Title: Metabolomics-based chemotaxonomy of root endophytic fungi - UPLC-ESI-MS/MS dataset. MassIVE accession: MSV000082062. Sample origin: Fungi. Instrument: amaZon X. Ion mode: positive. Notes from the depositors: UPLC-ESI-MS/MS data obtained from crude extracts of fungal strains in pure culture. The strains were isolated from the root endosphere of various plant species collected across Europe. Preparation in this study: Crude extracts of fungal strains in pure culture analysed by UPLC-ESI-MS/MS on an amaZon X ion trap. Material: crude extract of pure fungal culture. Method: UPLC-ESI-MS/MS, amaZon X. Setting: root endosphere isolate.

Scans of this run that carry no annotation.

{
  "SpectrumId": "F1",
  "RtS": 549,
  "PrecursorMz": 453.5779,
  "mz_values": [175.069, 187.077, 242.020, 252.043, 322.193, 324.260, 340.992, 355.195, 400.010, 430.116, 434.186, 435.066, 437.161, 437.752],
  "intensity_values": [34, 100, 29, 27, 36, 47, 29, 81, 32, 29, 33, 51, 27, 36]
}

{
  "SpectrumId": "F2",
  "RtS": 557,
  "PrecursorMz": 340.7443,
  "mz_values": [153.143, 155.064, 168.959, 170.990, 186.233, 187.202, 198.243, 200.245, 218.804, 227.159, 232.968, 250.991, 295.046, 321.099],
  "intensity_values": [3, 100, 4, 3, 62, 8, 6, 10, 4, 3, 4, 4, 6, 9]
}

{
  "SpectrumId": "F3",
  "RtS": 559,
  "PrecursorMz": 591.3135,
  "mz_values": [322.836, 361.078, 383.029, 517.896, 520.147, 527.096, 529.800, 537.226, 546.937, 554.052, 573.320, 574.117, 575.133, 579.108],
  "intensity_values": [46, 67, 51, 49, 57, 69, 59, 47, 56, 72, 100, 46, 50, 46]
}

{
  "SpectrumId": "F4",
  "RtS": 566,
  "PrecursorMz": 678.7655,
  "mz_values": [261.120, 343.109, 388.094, 388.404, 577.708, 581.787, 590.113, 617.069, 625.074, 632.336, 660.354, 661.319, 662.327, 669.368],
  "intensity_values": [60, 62, 96, 72, 94, 67, 59, 67, 72, 63, 100, 99, 63, 58]
}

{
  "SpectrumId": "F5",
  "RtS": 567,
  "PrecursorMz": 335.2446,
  "mz_values": [191.022, 194.998, 198.034, 206.022, 246.178, 273.139, 275.107, 298.866, 303.147, 315.110, 316.116, 317.075, 318.204, 327.991],
  "intensity_values": [29, 49, 42, 30, 53, 61, 57, 39, 38, 78, 78, 73, 63, 100]
}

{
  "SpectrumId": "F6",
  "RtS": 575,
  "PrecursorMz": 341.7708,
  "mz_values": [155.147, 156.164, 186.201, 194.178, 199.022, 202.162, 223.210, 265.054, 282.241, 286.865, 307.069, 309.054, 323.117, 326.339],
  "intensity_values": [97, 8, 100, 5, 9, 5, 5, 7, 12, 8, 8, 5, 13, 10]
}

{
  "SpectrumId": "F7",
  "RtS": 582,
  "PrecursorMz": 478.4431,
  "mz_values": [316.959, 337.305, 338.238, 339.313, 349.081, 415.257, 417.024, 418.312, 449.148, 459.244, 460.269, 461.117, 461.348, 462.206],
  "intensity_values": [4, 100, 24, 6, 6, 4, 5, 4, 10, 9, 64, 19, 8, 7]
}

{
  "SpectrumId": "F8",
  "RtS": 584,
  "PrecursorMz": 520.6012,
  "mz_values": [184.012, 315.169, 365.049, 459.081, 491.115, 502.298, 503.257, 504.234],
  "intensity_values": [48, 5, 7, 2, 2, 100, 26, 3]
}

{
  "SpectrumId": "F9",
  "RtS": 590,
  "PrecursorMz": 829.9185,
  "mz_values": [399.198, 453.237, 454.255, 455.258, 551.277, 552.258, 553.289, 665.415, 666.507, 667.403, 668.354, 709.305, 810.526, 811.530],
  "intensity_values": [10, 100, 27, 7, 58, 26, 7, 11, 5, 35, 15, 5, 5, 7]
}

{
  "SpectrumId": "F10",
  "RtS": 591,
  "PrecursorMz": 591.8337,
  "mz_values": [269.110, 313.293, 315.256, 353.322, 381.288, 387.115, 409.330, 411.337, 427.351, 428.357, 437.265, 573.365, 575.298, 584.241],
  "intensity_values": [21, 21, 18, 36, 30, 27, 100, 16, 40, 29, 32, 53, 17, 19]
}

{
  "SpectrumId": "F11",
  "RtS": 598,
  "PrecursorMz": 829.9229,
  "mz_values": [394.008, 444.122, 453.255, 462.119, 480.210, 485.173, 551.331, 563.904, 650.017, 665.305, 667.417, 678.250, 794.269, 812.262],
  "intensity_values": [36, 33, 81, 100, 29, 81, 49, 36, 29, 38, 37, 28, 39, 69]
}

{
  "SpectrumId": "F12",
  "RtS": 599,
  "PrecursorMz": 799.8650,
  "mz_values": [453.257, 454.242, 551.312, 552.319, 553.346, 619.384, 637.376, 638.335, 647.337, 665.367, 666.391, 679.391, 680.416, 781.376],
  "intensity_values": [100, 33, 69, 17, 4, 4, 33, 14, 4, 9, 4, 8, 4, 3]
}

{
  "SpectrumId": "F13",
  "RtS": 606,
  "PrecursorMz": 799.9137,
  "mz_values": [453.228, 551.353, 602.419, 625.175, 637.291, 638.329, 644.953, 729.406, 749.992, 763.242, 770.330, 780.305, 781.388, 782.225],
  "intensity_values": [82, 100, 22, 21, 31, 36, 27, 22, 22, 23, 24, 50, 49, 35]
}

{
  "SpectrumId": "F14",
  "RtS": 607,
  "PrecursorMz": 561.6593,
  "mz_values": [327.138, 361.193, 391.184, 405.193, 407.104, 409.246, 411.220, 530.097, 531.024, 531.269, 532.148, 542.277, 543.194, 544.165],
  "intensity_values": [48, 80, 98, 53, 40, 42, 40, 49, 72, 30, 100, 70, 46, 37]
}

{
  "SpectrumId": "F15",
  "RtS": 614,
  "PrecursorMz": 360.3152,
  "mz_values": [135.173, 159.192, 161.108, 170.106, 175.061, 184.008, 186.016, 200.019, 202.990, 332.172, 333.237, 341.380, 342.198, 343.116],
  "intensity_values": [7, 5, 7, 9, 7, 8, 5, 7, 5, 24, 7, 5, 100, 19]
}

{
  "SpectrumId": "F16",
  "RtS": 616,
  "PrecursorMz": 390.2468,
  "mz_values": [203.158, 204.236, 206.116, 269.100, 283.181, 313.116, 330.230, 346.251, 349.121, 369.227, 369.966, 370.105, 371.273, 373.200],
  "intensity_values": [100, 46, 43, 53, 35, 36, 35, 36, 44, 63, 62, 56, 65, 52]
}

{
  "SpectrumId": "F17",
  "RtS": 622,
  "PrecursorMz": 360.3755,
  "mz_values": [156.027, 170.036, 175.157, 177.107, 186.028, 203.156, 205.133, 213.157, 288.092, 314.158, 332.189, 333.202, 342.151, 343.177],
  "intensity_values": [3, 4, 22, 6, 5, 3, 3, 3, 3, 3, 36, 8, 100, 18]
}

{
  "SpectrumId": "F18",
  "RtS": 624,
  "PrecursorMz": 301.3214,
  "mz_values": [171.051, 216.988, 217.181, 240.085, 244.987, 249.959, 254.058, 254.211, 259.024, 281.211, 281.928, 283.071, 284.041, 298.946],
  "intensity_values": [13, 18, 20, 19, 49, 11, 24, 10, 9, 10, 9, 100, 32, 14]
}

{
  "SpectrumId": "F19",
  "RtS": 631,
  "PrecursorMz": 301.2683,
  "mz_values": [210.022, 223.147, 228.991, 237.116, 242.115, 245.025, 263.772, 265.021, 267.209, 281.119, 282.203, 283.101, 284.111, 284.271],
  "intensity_values": [9, 7, 7, 7, 6, 16, 8, 24, 13, 7, 12, 100, 21, 7]
}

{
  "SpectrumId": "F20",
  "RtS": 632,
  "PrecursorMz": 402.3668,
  "mz_values": [197.130, 227.147, 251.022, 276.303, 283.246, 284.296, 301.144, 302.008, 349.335, 356.241, 376.010, 383.248, 384.276, 385.104],
  "intensity_values": [4, 4, 3, 4, 100, 18, 4, 3, 4, 7, 4, 10, 7, 9]
}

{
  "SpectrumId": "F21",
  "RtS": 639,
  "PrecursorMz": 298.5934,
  "mz_values": [141.146, 146.928, 158.084, 172.053, 187.022, 250.302, 267.052, 268.316, 270.146, 278.209, 279.186, 281.147, 282.241, 294.960],
  "intensity_values": [16, 6, 21, 30, 12, 9, 6, 39, 15, 17, 100, 16, 21, 37]
}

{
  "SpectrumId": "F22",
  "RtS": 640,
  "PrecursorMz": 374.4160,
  "mz_values": [143.997, 170.067, 175.133, 176.228, 177.176, 184.068, 200.070, 205.172, 213.117, 300.099, 346.163, 347.164, 356.198, 357.203],
  "intensity_values": [3, 7, 24, 3, 4, 4, 8, 5, 3, 2, 26, 6, 100, 21]
}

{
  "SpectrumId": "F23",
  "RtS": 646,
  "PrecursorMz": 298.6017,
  "mz_values": [183.167, 186.232, 199.084, 215.147, 247.928, 250.960, 261.173, 263.319, 265.116, 268.180, 271.147, 279.157, 279.804, 280.118],
  "intensity_values": [24, 16, 20, 30, 14, 32, 35, 26, 14, 22, 14, 100, 11, 13]
}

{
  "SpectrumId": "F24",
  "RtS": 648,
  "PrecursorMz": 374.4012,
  "mz_values": [144.023, 170.096, 175.156, 177.175, 184.093, 188.086, 200.057, 205.204, 231.185, 290.148, 346.212, 347.237, 356.199, 357.199],
  "intensity_values": [3, 8, 15, 8, 4, 3, 9, 5, 3, 2, 30, 7, 100, 22]
}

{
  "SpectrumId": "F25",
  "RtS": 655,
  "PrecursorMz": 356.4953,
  "mz_values": [144.082, 157.068, 170.038, 184.123, 213.148, 248.163, 253.181, 281.098, 289.032, 302.128, 303.094, 314.131, 326.218, 327.179],
  "intensity_values": [44, 30, 30, 49, 30, 26, 31, 24, 30, 100, 56, 55, 32, 36]
}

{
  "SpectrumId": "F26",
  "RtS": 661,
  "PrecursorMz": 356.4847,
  "mz_values": [142.086, 144.068, 156.060, 170.056, 173.167, 184.073, 213.135, 281.142, 288.130, 300.115, 302.145, 314.122, 326.161, 338.146],
  "intensity_values": [16, 20, 18, 20, 19, 19, 38, 16, 17, 23, 100, 54, 36, 17]
}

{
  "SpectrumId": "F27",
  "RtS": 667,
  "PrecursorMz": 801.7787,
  "mz_values": [427.146, 428.165, 430.085, 637.149, 638.203, 740.327, 741.338, 742.363, 743.249, 769.413, 770.338, 771.300, 772.281, 773.295],
  "intensity_values": [8, 6, 9, 7, 10, 7, 19, 7, 5, 6, 100, 84, 23, 11]
}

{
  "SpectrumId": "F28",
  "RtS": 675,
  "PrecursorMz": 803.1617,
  "mz_values": [400.140, 428.137, 430.123, 431.136, 626.137, 637.145, 638.173, 639.123, 741.336, 753.300, 770.319, 771.275, 772.330, 773.261],
  "intensity_values": [11, 11, 30, 10, 10, 30, 41, 22, 25, 15, 66, 100, 35, 34]
}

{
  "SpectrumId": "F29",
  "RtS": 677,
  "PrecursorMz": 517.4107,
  "mz_values": [349.139, 372.103, 382.334, 419.231, 438.147, 454.231, 471.384, 475.129, 475.355, 496.209, 499.246, 499.437, 500.284, 503.001],
  "intensity_values": [55, 30, 33, 25, 25, 52, 28, 64, 24, 27, 100, 34, 49, 63]
}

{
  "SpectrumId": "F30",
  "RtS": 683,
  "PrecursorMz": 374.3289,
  "mz_values": [144.041, 170.037, 175.130, 177.153, 184.051, 200.069, 205.169, 344.214, 346.217, 347.214, 354.179, 355.181, 356.182, 357.181],
  "intensity_values": [4, 8, 20, 7, 4, 9, 4, 16, 32, 7, 8, 5, 100, 28]
}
